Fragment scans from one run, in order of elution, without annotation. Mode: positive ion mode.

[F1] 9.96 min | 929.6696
strong (>30%): 233.1754 621.4303 679.4608 447.2887 117.0901 853.5810 795.5524 737.5152 186.1248 505.3323 563.3843 389.2517 911.6326 108.0846 284.8182 175.1304 738.5072 157.1229

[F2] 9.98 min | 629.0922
strong (>30%): 629.0877
medium (5-30%): 505.3288 563.3801 313.1992 447.2944 621.4187 389.2552 467.8136 496.3207 438.2816 429.2843 380.2469 390.2460 448.3066 409.2646 622.4354 467.3046 371.2448

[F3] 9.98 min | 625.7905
strong (>30%): 623.0337 622.0315
medium (5-30%): 624.0359 540.0034 447.2912 505.3329 476.9937 621.4243 393.9782 541.0049
weak (<5%): 559.0164 380.2401 117.0992 475.9908 212.9120 371.2404 438.2813 496.3306

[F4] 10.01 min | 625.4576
strong (>30%): 622.0283 623.0309
medium (5-30%): 540.0063 558.0156 541.0063
weak (<5%): 477.9906 393.9790 413.9727 621.4231 333.9506 447.2960 438.7824 475.9955 415.9737

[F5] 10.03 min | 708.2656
strong (>30%): 667.2338 669.2388 668.2377
medium (5-30%): 685.2493 670.2374 699.4734 671.2151 611.2347 646.0311 175.1464 409.8347 371.1681 651.2221 493.3417 628.7486 649.4531 687.2305 221.1399

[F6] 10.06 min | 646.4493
strong (>30%): 505.3286 447.2898 409.2682 578.5151 563.3860 621.4230 467.3063 371.2370 389.2464 117.0921 140.0670 496.3354 99.0782 140.9030 342.7730 611.4013 623.4113 564.3761

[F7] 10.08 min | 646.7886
strong (>30%): 447.2938 389.2438 505.3290 621.4245 563.3812 467.3130 186.1251 622.4201 578.5123 284.8157 409.2704 351.2245
medium (5-30%): 496.3246 387.2444 467.8129 313.1963 525.3618 496.8201

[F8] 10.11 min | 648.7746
strong (>30%): 648.7758 621.4230 447.2921 563.3763 313.1977 389.2493 438.7848
medium (5-30%): 516.3334 438.2863 148.0496 233.1739 351.2200 525.3655 622.4273 448.2953 467.8143 575.3900 342.2199

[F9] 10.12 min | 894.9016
strong (>30%): 175.1328 233.1748 117.0915 186.1235 583.3956 157.1230 679.4600 291.2154 447.2929 728.4925 505.3341 729.0020 621.4183 215.1452 853.5825 699.4743 612.4180 641.4317

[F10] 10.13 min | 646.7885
strong (>30%): 505.3424 175.1349 621.4164 389.2490 447.2954 438.2833 563.3793 467.3144 117.0920 564.3839 115.0755 429.2825 291.2143 313.1990 380.7416
medium (5-30%): 351.2190 233.1765 503.3115

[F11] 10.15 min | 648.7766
strong (>30%): 648.7764 447.2983 621.4239 389.2534 438.2795 563.3764 505.3373 313.1964
medium (5-30%): 380.2523 331.2136 117.0916 467.3143 467.8059 496.8286 351.2189 565.3916 175.1339 233.1758

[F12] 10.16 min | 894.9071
strong (>30%): 117.0916 233.1735 175.1346 563.3776 795.5470 447.2891 496.3331 699.4742 505.3369 583.3886 853.5837 496.8289 737.4983 679.4583 409.2632 621.4137 493.3276 758.0154

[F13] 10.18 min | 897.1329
strong (>30%): 175.1336 117.0901 186.1224 233.1743 737.5050 505.3386 679.4649 215.1445 563.3763 612.9132 621.4156 473.9819 467.3065 435.2852
medium (5-30%): 554.3721 795.5504 447.2901 641.4311

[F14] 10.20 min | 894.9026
strong (>30%): 233.1764 186.1220 175.1312 447.2943 641.4345 728.4966 117.0899 853.5804 291.2152
medium (5-30%): 115.0747 505.3296 679.4592 737.5071 612.4122 583.3929 525.3502 157.1236 389.2483

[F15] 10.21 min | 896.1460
strong (>30%): 186.1213 175.1336 233.1754 795.5446 853.5839 621.4218 291.2147 447.2992 389.2542 612.4119 512.6713 215.1497 493.3308 496.3291 757.5143
medium (5-30%): 737.5062 409.2634 583.3884

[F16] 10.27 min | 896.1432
strong (>30%): 175.1330 117.0921 233.1735 291.2160 583.3941 157.1262 505.3375 853.5851 371.2420 795.5445 699.9780 641.4296 389.2533 512.6709 563.3755 612.4062 525.3579 737.5058

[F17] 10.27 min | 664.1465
strong (>30%): 136.0625 389.2504 563.3740 447.2922 505.3359 621.4177 117.0930 233.1734 409.2669 380.7477 371.2380 622.0441
medium (5-30%): 157.0997 331.2107 506.3343 273.1680 554.3598 525.3546

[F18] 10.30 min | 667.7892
strong (>30%): 667.7876
medium (5-30%): 505.3344 389.2488 621.4208 447.2877 563.3755 351.2262 554.3716 467.8036 622.0443 175.1330 564.3792 157.0994 661.4517 583.3934 506.3398 641.4312 467.2959

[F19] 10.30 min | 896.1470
strong (>30%): 233.1745 186.1227 679.4605 505.3346 728.9933 447.2969 117.0907 291.2166 621.4209 795.5399 175.1339 853.5855 496.8250 737.5095 512.6722 699.4686 554.3619 590.0690

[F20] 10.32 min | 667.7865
strong (>30%): 667.7870
medium (5-30%): 505.3370 389.2576 438.2852 621.4167 447.2906 563.3791 351.2227 467.3123 409.2682 351.7231 429.2811 380.7510 564.3876 622.0331 409.7693 466.8002 283.2586

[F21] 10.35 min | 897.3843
strong (>30%): 175.1330 563.3778 117.0920 505.3333 291.2133 233.1758 737.5031 621.4179 215.1456 583.3934 795.5419 467.3044 612.4068 699.4812 670.4616 389.2528 641.4412 447.2925

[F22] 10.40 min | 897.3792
strong (>30%): 175.1326 233.1746 795.5482 115.0765 853.5925 612.4167 496.3316 117.0903 409.2673 157.1214 757.5246 186.1221 563.3765
medium (5-30%): 728.9973 728.4946 532.3581 612.9096 641.4326

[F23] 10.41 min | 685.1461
strong (>30%): 679.4611 447.2959 563.3739 389.2516 621.4171 331.2131 380.2423 505.3324 409.7699 379.2386 157.1026 186.1219 438.2896 117.0884 313.2009 314.1988 525.8478 619.4080

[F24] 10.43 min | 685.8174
strong (>30%): 679.4667 505.3334 447.2908 563.3746 621.4223 438.2827 380.7448 175.0321 448.3014 115.0769 503.3133 409.2703 117.0887 525.3499 467.3103 467.8042 389.2553 496.8304

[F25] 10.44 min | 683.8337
strong (>30%): 447.2919 621.4186 438.2846 679.4595 563.3727 505.3370 313.1978 233.1721 564.3810
medium (5-30%): 680.4575 390.2566 389.2531 429.2886 175.1313 545.3654 291.2218 409.2721 554.3762

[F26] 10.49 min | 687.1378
strong (>30%): 687.1315
medium (5-30%): 447.2968 679.4572 389.2509 680.4624 467.3142 505.3362 409.7644 554.3646 563.3740 400.2518 438.2912 496.3223 681.4681 380.7462 429.2846 448.2988 191.9021

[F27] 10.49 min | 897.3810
strong (>30%): 175.1305 233.1746 117.0920 853.5799 737.4962 563.3754 670.4530 786.5331 496.3195 505.3337 679.4564 699.4682 447.2887 493.3281 670.9510 389.2549 467.3057 609.7397

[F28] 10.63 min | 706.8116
strong (>30%): 706.8143 679.4536 554.3772 505.3411 447.2972 389.2493
medium (5-30%): 117.0900 438.7859 496.3281 563.3706 467.3165 621.4225 380.2465 233.1670 680.4547 313.2046 553.3554 622.4158

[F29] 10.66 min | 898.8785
strong (>30%): 898.8712 117.0907 532.0208 612.4151 233.1740 563.3772 505.3347 728.9944 737.5048 389.2478 670.4545
medium (5-30%): 175.1359 493.6612 186.1252 513.0125 447.2953 787.0452 583.3909

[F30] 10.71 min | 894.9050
strong (>30%): 233.1742 175.1323 157.1212 795.5430 389.2544 186.1225 117.0938 505.3333 525.3532
medium (5-30%): 115.0745 415.9336 273.1847 215.1453 496.3295 679.4626 641.4312 291.2117 621.4164

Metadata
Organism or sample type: Mus musculus
MS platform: impact
Study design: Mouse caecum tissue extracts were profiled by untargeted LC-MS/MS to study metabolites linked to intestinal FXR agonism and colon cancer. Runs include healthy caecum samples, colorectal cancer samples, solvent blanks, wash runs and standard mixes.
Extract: methanol-water (1:1)
Material: caecum tissue
Health: healthy
Method: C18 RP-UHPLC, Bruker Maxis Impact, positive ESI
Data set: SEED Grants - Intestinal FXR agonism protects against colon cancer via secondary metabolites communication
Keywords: SEED Grants, Mouse, GNPS, Metabolomics
